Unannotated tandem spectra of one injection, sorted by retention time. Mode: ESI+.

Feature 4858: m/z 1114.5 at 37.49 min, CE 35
968.4 <59>
967.3 <142>
953.4 <345>
952.3 <999>
935.4 <44>
934.3 <109>
917.5 <47>
916.4 <117>
877.5 <61>
823.4 <49>
806.4 <232>
805.3 <560>
788.5 <51>
787.3 <114>

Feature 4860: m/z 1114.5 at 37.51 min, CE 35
968.4 <49>
967.3 <119>
953.3 <407>
952.3 <999>
934.4 <84>
917.5 <57>
916.3 <111>
877.4 <67>
823.3 <48>
806.5 <217>
805.4 <603>
788.4 <50>
787.3 <137>
769.5 <68>

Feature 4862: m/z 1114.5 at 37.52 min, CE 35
985.3 <52>
968.4 <50>
967.3 <152>
953.4 <390>
952.3 <999>
935.4 <49>
934.3 <123>
916.3 <65>
877.4 <67>
806.3 <244>
805.4 <575>
788.4 <50>
787.3 <124>
769.4 <63>

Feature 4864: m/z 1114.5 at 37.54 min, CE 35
968.5 <41>
967.3 <120>
953.4 <371>
952.3 <999>
935.3 <60>
934.3 <81>
916.4 <78>
877.4 <48>
823.3 <70>
806.3 <188>
805.3 <544>
788.5 <65>
787.3 <177>
769.4 <66>

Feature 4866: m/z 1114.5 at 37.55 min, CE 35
968.3 <59>
967.3 <126>
953.3 <390>
952.3 <999>
935.3 <40>
934.3 <110>
917.4 <42>
916.3 <78>
806.4 <225>
805.3 <432>
788.5 <53>
787.3 <157>
769.3 <58>

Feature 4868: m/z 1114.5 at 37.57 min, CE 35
967.3 <121>
953.3 <369>
952.3 <999>
935.4 <57>
934.3 <108>
916.3 <76>
877.4 <52>
823.3 <55>
806.4 <211>
805.4 <452>
788.5 <64>
787.3 <163>
770.4 <43>
769.4 <73>

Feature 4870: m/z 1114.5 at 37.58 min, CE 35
968.4 <45>
967.3 <117>
953.4 <392>
952.3 <999>
935.4 <52>
934.4 <113>
916.3 <94>
877.4 <53>
823.4 <66>
806.4 <203>
805.4 <485>
788.4 <65>
787.4 <166>
769.4 <71>

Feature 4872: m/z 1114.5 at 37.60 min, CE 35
968.4 <64>
967.3 <104>
953.3 <374>
952.3 <999>
935.4 <56>
934.4 <112>
916.4 <63>
877.4 <53>
823.3 <53>
806.3 <206>
805.4 <492>
788.5 <59>
787.4 <174>
769.4 <97>

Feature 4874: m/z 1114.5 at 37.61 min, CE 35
1096.4 <51>
967.3 <90>
953.4 <350>
952.3 <999>
934.3 <103>
917.3 <48>
916.3 <91>
877.4 <48>
823.4 <72>
806.4 <177>
805.4 <447>
788.5 <81>
787.3 <160>
769.4 <116>

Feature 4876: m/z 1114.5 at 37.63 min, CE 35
985.3 <60>
967.2 <100>
953.3 <408>
952.3 <999>
934.3 <129>
917.4 <48>
916.4 <104>
877.3 <61>
823.4 <65>
806.4 <187>
805.3 <480>
788.4 <113>
787.4 <193>
769.4 <137>

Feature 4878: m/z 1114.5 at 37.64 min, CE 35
1096.3 <66>
967.3 <108>
953.3 <465>
952.3 <999>
935.4 <70>
934.3 <122>
916.4 <77>
823.2 <94>
810.7 <67>
806.3 <141>
805.4 <502>
788.4 <75>
787.4 <231>
769.3 <125>

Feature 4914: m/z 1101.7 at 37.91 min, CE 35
1084.5 <144>
1083.5 <214>
1044.4 <191>
1043.4 <280>
892.4 <130>
891.7 <69>
666.3 <383>
665.3 <999>
648.2 <78>
647.3 <159>
609.2 <57>
607.2 <63>
486.1 <90>
485.2 <125>

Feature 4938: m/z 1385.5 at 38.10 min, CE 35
1366.5 <325>
1365.7 <351>
1352.6 <379>
1346.7 <349>
1195.2 <463>
1193.9 <997>
1148.3 <342>
1147.4 <631>
1146.3 <927>
1036.6 <369>
1005.9 <999>
1004.8 <501>
920.4 <486>
609.3 <406>

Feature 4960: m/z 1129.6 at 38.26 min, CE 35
1108.6 <93>
1069.7 <172>
1068.5 <435>
999.4 <73>
981.3 <111>
968.4 <164>
967.4 <508>
966.4 <999>
837.3 <105>
820.4 <178>
819.4 <393>
788.4 <90>
787.4 <197>
769.4 <101>

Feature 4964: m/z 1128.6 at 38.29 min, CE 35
1108.7 <108>
1068.6 <308>
1067.6 <119>
981.3 <165>
967.4 <420>
966.3 <999>
949.5 <60>
948.3 <58>
916.3 <69>
837.3 <108>
820.5 <221>
819.3 <550>
787.4 <124>
769.4 <82>

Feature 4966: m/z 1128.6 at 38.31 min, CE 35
1108.6 <65>
1069.6 <54>
1068.6 <266>
1067.6 <189>
1067.0 <61>
982.4 <70>
981.3 <156>
967.5 <394>
966.3 <999>
916.3 <90>
837.4 <80>
820.4 <306>
819.3 <634>
787.3 <99>

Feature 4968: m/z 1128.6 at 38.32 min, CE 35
1108.8 <74>
1068.6 <227>
999.2 <46>
982.4 <60>
981.3 <134>
967.4 <403>
966.3 <999>
948.4 <64>
916.2 <90>
891.5 <48>
837.3 <58>
820.5 <234>
819.3 <648>
787.3 <118>

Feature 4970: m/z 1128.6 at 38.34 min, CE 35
1068.7 <179>
1067.8 <106>
982.3 <63>
981.2 <156>
967.4 <489>
966.3 <999>
949.4 <58>
948.4 <70>
916.4 <72>
891.3 <55>
837.2 <93>
820.4 <280>
819.4 <654>
787.4 <82>

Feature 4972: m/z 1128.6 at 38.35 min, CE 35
1108.7 <82>
1069.7 <50>
1068.6 <228>
1053.4 <54>
982.3 <61>
981.3 <166>
967.3 <445>
966.4 <999>
948.3 <59>
916.3 <90>
891.3 <58>
820.5 <331>
819.4 <638>
787.4 <72>

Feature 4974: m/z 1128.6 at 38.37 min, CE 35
1108.6 <42>
1068.6 <170>
1067.7 <107>
982.4 <81>
981.3 <177>
967.4 <408>
966.3 <999>
948.3 <61>
916.4 <86>
891.5 <51>
837.3 <53>
820.5 <320>
819.4 <634>
787.3 <82>

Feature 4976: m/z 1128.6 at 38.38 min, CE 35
1068.6 <162>
1067.7 <103>
999.2 <41>
982.4 <73>
981.3 <170>
967.3 <447>
966.3 <999>
948.5 <60>
916.4 <80>
837.2 <42>
820.4 <285>
819.4 <681>
787.4 <82>

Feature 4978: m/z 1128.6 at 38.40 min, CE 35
1108.7 <61>
1107.7 <115>
1068.6 <189>
1067.7 <420>
1066.8 <60>
982.4 <88>
981.3 <159>
967.4 <398>
966.3 <999>
948.4 <67>
916.3 <68>
820.4 <292>
819.3 <693>
787.4 <64>

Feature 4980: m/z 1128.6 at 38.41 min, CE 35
1108.6 <47>
1068.7 <140>
1067.9 <92>
982.4 <80>
981.3 <188>
967.5 <431>
966.3 <999>
949.4 <46>
948.4 <59>
916.3 <90>
891.4 <46>
820.4 <322>
819.3 <712>
787.3 <67>

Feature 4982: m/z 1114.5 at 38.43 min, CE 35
967.3 <75>
953.3 <402>
952.3 <999>
935.4 <47>
934.4 <83>
916.4 <63>
877.4 <47>
823.3 <80>
806.4 <170>
805.3 <439>
788.4 <46>
787.3 <104>
769.4 <61>

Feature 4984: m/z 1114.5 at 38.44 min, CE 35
1039.4 <47>
967.3 <74>
953.4 <394>
952.3 <999>
934.3 <119>
916.3 <73>
877.4 <56>
823.4 <51>
806.4 <175>
805.4 <436>
788.5 <53>
787.3 <110>
769.5 <49>

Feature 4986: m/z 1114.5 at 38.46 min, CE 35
968.3 <42>
967.3 <67>
953.3 <395>
952.3 <999>
935.3 <45>
934.3 <86>
917.4 <44>
916.3 <51>
877.4 <56>
823.3 <73>
806.5 <201>
805.3 <467>
787.3 <95>

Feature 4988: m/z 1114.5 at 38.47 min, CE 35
967.3 <84>
953.3 <393>
952.3 <999>
935.3 <47>
934.4 <89>
917.4 <44>
916.4 <70>
823.4 <61>
806.5 <160>
805.4 <476>
788.3 <56>
787.4 <90>
769.5 <46>

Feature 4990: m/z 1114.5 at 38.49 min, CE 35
968.2 <44>
967.2 <73>
953.3 <352>
952.4 <999>
934.3 <65>
916.3 <63>
877.4 <62>
823.3 <52>
806.4 <159>
805.4 <446>
787.4 <87>
769.5 <41>

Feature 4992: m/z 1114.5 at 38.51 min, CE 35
967.3 <102>
953.4 <391>
952.3 <999>
935.4 <44>
934.3 <75>
916.3 <59>
877.4 <47>
823.4 <69>
806.4 <191>
805.4 <479>
787.4 <91>

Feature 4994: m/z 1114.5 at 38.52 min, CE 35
967.3 <100>
953.3 <330>
952.3 <999>
935.3 <43>
934.3 <78>
916.3 <66>
806.4 <171>
805.3 <441>
787.4 <98>

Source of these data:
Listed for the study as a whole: Arabidopsis thaliana, blank sample
Acquired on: LTQ-FT (Thermo Fisher Scientific)
This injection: genotype: wild-type; tissue: leaf; organism: Arabidopsis thaliana
Project: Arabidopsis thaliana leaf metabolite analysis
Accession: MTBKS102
